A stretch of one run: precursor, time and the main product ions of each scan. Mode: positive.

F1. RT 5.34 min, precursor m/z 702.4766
Abundant: m/z 298.352,316.261,642.253,660.335,684.287
Less abundant: m/z 263.301,280.340,331.244,364.368,373.915,380.267,387.279,472.570,492.820,533.134,544.420,567.295,585.335,607.430,625.592,655.417,667.459,676.802,684.895,685.651,697.377
Low abundance: m/z 177.118,215.023,516.409,538.570,621.247,624.210,657.569

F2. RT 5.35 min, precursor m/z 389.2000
Abundant: m/z 332.137,333.139
Less abundant: m/z 175.017,277.075,389.202

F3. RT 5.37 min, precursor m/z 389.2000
Abundant: m/z 332.150,333.118
Less abundant: m/z 331.199

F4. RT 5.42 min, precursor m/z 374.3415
Abundant: m/z 255.209,279.262,311.198,314.015,318.126,328.275,329.015,343.123,346.170,356.267,357.155,358.215
Less abundant: m/z 98.983,129.022,157.107,169.987,173.165,180.194,188.099,205.139,207.012,227.246,233.137,268.857,271.085,273.099,293.132,297.187,299.991,301.149,316.080,317.056,319.216,327.165,330.059,333.123

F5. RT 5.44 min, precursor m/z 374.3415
Abundant: m/z 255.181,303.339,311.356,319.123,329.139,342.287,356.268,357.225,358.138
Less abundant: m/z 95.076,139.098,184.187,188.085,199.050,201.165,216.204,226.932,237.268,239.252,257.977,269.178,280.192,283.196,295.272,317.249,324.740,329.950,339.185
Low abundance: m/z 92.074,137.090,180.022,252.922,299.347

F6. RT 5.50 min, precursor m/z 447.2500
Abundant: m/z 387.163,388.216,429.194,431.235
Less abundant: m/z 141.122,259.215,293.177,307.273,325.993,328.171,352.386,353.336,361.695,371.258,378.354,384.346,391.214,404.282,411.115,415.278,424.795,439.093,440.442
Low abundance: m/z 99.062,385.327,437.532

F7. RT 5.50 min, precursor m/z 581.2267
Abundant: m/z 116.969,195.037
Less abundant: m/z 525.184

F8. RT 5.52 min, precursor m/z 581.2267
Abundant: m/z 194.942,525.187
Less abundant: m/z 563.262

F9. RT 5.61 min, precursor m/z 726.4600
Abundant: m/z 340.096,369.382,527.077,585.170,593.612,642.170,667.428,683.357,708.473,709.350,721.063
Less abundant: m/z 363.224,403.281,410.180,421.368,470.968,474.789,503.088,547.350,576.277,596.384,614.173,624.469,628.398,640.194,641.162,645.559,657.162,663.761,666.676,673.438,681.260,690.139,691.254,692.613,712.313

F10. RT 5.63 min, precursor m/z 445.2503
Abundant: m/z 427.317,429.148
Less abundant: m/z 267.256,300.204,308.309,312.870,335.121,337.238,341.011,360.299,375.272,385.455,400.225,400.954,409.206,413.182,426.418,431.969
Low abundance: m/z 128.848,331.824,428.452

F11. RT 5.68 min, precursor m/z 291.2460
Abundant: m/z 273.226,274.242
Less abundant: m/z 89.038,123.098,151.134,179.155,188.003,189.007,191.202,193.150,227.285,228.216,231.230,233.249,235.127,245.256,249.159,259.087,263.102
Low abundance: m/z 149.183,153.187,161.195,165.083,177.188,190.233,221.136,249.881

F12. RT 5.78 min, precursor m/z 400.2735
Abundant: m/z 299.292,300.211,323.110,326.341,337.289,355.362,368.234,382.159,383.317
Less abundant: m/z 199.077,209.254,244.154,267.174,271.166,297.332,319.255,327.220,335.861,341.169,354.284,364.246,369.010,373.235,384.179
Low abundance: m/z 200.160,356.191,357.378

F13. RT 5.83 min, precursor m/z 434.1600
Abundant: m/z 378.121,388.264,389.281
Less abundant: m/z 245.050,279.119,280.204,321.105,321.999,323.006,377.160,417.375
Low abundance: m/z 216.146,352.716

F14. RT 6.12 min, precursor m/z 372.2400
Abundant: m/z 259.182,309.272,323.236,327.088,336.330,354.232,355.310,356.146
Less abundant: m/z 144.057,197.163,200.208,212.009,242.292,247.087,260.207,267.283,284.161,328.006,337.332,338.256,340.111
Low abundance: m/z 123.029,148.130,179.211,235.288,252.081,265.143,291.293,312.998

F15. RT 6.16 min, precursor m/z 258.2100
Abundant: m/z 106.062,107.079,169.007,180.095,188.116,195.118,223.172,229.124,230.251,241.181

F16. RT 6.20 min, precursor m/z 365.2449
Abundant: m/z 318.243,334.238
Less abundant: m/z 220.132,234.148

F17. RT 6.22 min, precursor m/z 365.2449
Abundant: m/z 318.225,334.255
Less abundant: m/z 220.134,234.143

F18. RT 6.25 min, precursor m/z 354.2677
Abundant: m/z 103.076,285.012
Less abundant: m/z 119.072,128.954,330.922
Low abundance: m/z 324.120,331.794,343.805

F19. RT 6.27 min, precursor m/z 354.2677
Abundant: m/z 103.141,175.149,266.999,309.279,336.227,337.238
Less abundant: m/z 156.084,166.028,184.166,218.268,268.065,272.147,273.275,292.157,304.369,310.115,314.068,322.236,323.236,326.171,328.901,337.900,339.130
Low abundance: m/z 209.238,225.286,291.276,295.111,311.324,321.153

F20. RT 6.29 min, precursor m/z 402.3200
Abundant: m/z 283.194,325.125,339.192,355.280,355.949,357.221,371.187,385.137
Less abundant: m/z 101.030,115.977,129.162,163.086,191.059,196.076,205.225,269.818,278.334,284.287,295.206,296.276,305.824,313.340,314.109,317.799,331.188,342.201,343.286,353.199,354.207,358.676,367.194,370.168,384.003,385.980,388.126,393.423

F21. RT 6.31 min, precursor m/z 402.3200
Abundant: m/z 145.939,296.206,297.258,317.874,319.375,321.210,325.070,339.257,340.228,342.365,343.199,348.341,357.400,360.210,371.230,372.236,384.254,385.229
Less abundant: m/z 214.094,221.162,225.076,227.201,255.086,261.157,267.188,272.031,277.989,282.031,283.166,292.860,313.991,345.171,355.016,356.440,366.153,370.418

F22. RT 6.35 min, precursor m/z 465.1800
Abundant: m/z 331.133,377.094,387.196,433.157,465.184
Less abundant: m/z 313.122,321.032,369.185,409.119,447.171
Low abundance: m/z 117.011,179.048,181.028

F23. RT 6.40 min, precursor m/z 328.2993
Abundant: m/z 98.985,154.088,244.062
Less abundant: m/z 94.072,106.078,162.832,191.094,247.190,269.245

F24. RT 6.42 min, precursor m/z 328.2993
Abundant: m/z 251.011,252.107,253.073,283.226,310.263,311.170
Less abundant: m/z 174.993,177.050,244.029,265.269,269.271,273.857,284.174,292.302,293.239,311.938

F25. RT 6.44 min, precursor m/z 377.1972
Abundant: m/z 321.004,345.125,359.168
Less abundant: m/z 346.289,360.276
Low abundance: m/z 301.164

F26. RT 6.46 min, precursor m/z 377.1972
Abundant: m/z 345.191,359.137
Less abundant: m/z 301.236,321.022,346.132,360.150

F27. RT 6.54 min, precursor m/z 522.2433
Abundant: m/z 395.105,433.157,451.168,480.194
Less abundant: m/z 331.133,377.094,387.196,424.132
Low abundance: m/z 165.032

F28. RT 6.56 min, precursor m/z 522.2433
Abundant: m/z 480.187,493.169
Less abundant: m/z 451.096,466.226

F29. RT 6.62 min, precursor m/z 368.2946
Abundant: m/z 323.301,327.083,350.264,351.223
Less abundant: m/z 123.114,175.920,209.141,241.269,256.015,266.199,267.142,271.076,305.258,309.171,310.214,312.193,322.232,332.255,335.169,336.241,352.139
Low abundance: m/z 216.230,241.950,243.030,306.205,323.995,325.372,333.227

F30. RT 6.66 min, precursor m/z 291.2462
Abundant: m/z 245.196,259.203,263.268,273.138
Less abundant: m/z 121.055,137.076,145.000,147.032,149.163,151.135,153.042,165.123,179.098,183.127,193.133,194.971,203.074,207.135,215.133,217.195,233.147,235.156,247.227,249.239,255.224,256.103,261.058,274.208

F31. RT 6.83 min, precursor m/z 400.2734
Abundant: m/z 300.169,323.141,355.356,368.261,382.400,383.292
Less abundant: m/z 199.073,267.193,281.313,299.244,302.135,310.126,315.348,319.313,337.304,340.221,364.336,371.163,372.324,373.027,384.169,391.440
Low abundance: m/z 129.173,162.134,195.093,221.205,223.151,239.247,256.241,289.014,291.198,298.011

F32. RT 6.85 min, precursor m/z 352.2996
Abundant: m/z 101.069,178.896,334.176,340.361

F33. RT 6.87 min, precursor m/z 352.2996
Abundant: m/z 264.084,289.136,294.275,306.076,307.275,320.246,321.117,334.139,335.149
Less abundant: m/z 101.132,105.031,117.122,168.062,194.056,198.052,210.974,232.123,250.156,261.151,262.125,267.245,269.094,272.200,273.022,275.137,277.091,278.888,280.109,281.217,282.221,291.264,292.235,311.164,317.862,324.170,336.372

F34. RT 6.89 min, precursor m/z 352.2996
Abundant: m/z 294.284,306.325,307.127,320.133,334.206,335.180
Less abundant: m/z 102.056,151.958,193.997,218.047,240.164,245.142,265.014,266.948,275.172,277.044,279.291,282.227,288.913,290.679,292.123,296.111,311.901,316.189,317.156,321.076,324.223
Low abundance: m/z 166.037,247.301,288.246,298.237,337.102

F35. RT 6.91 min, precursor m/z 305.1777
Abundant: m/z 151.115,259.316,273.154,287.175,288.265
Less abundant: m/z 89.021,133.103,199.125,217.154,231.100,243.240,245.195,249.125,255.146,261.030,263.151,277.122
Low abundance: m/z 147.178,241.201,247.249

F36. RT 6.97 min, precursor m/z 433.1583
Abundant: m/z 279.050,320.981,377.065
Less abundant: m/z 215.083,222.990,244.965,322.944,335.240,388.175

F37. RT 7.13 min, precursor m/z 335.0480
Abundant: m/z 83.045,161.117,227.104,279.150,303.232,317.250
Less abundant: m/z 141.126,148.989,159.173,174.991,179.110,195.194,204.174,205.171,221.139,229.093,235.102,237.173,239.127,239.960,240.992,247.177,253.040,257.122,263.168,271.219,275.295,277.164,285.267,286.137,291.065,299.362,302.282,305.255,307.191
Low abundance: m/z 177.086

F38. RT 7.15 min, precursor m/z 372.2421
Abundant: m/z 260.291,309.132,323.204,327.228,336.238,340.305,354.212,355.286,356.153
Less abundant: m/z 111.107,129.043,155.128,179.113,226.137,228.260,240.192,241.172,253.191,255.227,277.249,283.325,305.288,310.931,312.163,314.113,325.333,328.138,329.135,330.222,331.179,337.246,341.122,345.026,357.215,363.781
Low abundance: m/z 266.188

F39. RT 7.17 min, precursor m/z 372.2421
Abundant: m/z 260.238,323.130,326.986,354.122,355.188,356.088
Less abundant: m/z 100.872,130.059,168.156,178.051,199.091,227.038,233.206,234.269,243.064,250.165,267.235,281.133,295.227,296.185,309.160,312.183,316.227,324.194,329.095,330.030,336.207,337.374,340.111,341.095,363.129
Low abundance: m/z 156.196,236.155,258.101,305.196,369.281

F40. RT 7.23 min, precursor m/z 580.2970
Abundant: m/z 451.168,480.194,522.243
Less abundant: m/z 128.108,387.196,395.104,433.160,493.214,562.332
Low abundance: m/z 133.984

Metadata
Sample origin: Mus musculus
Acquired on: LTQ Orbitrap Velos
Preparation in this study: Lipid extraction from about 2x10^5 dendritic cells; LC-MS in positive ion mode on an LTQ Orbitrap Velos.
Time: 8 h
Treatment: West Nile virus wild type (WNV-NY)
Material: dendritic cells
Method: lipidomics, positive mode, LTQ Orbitrap Velos
Project: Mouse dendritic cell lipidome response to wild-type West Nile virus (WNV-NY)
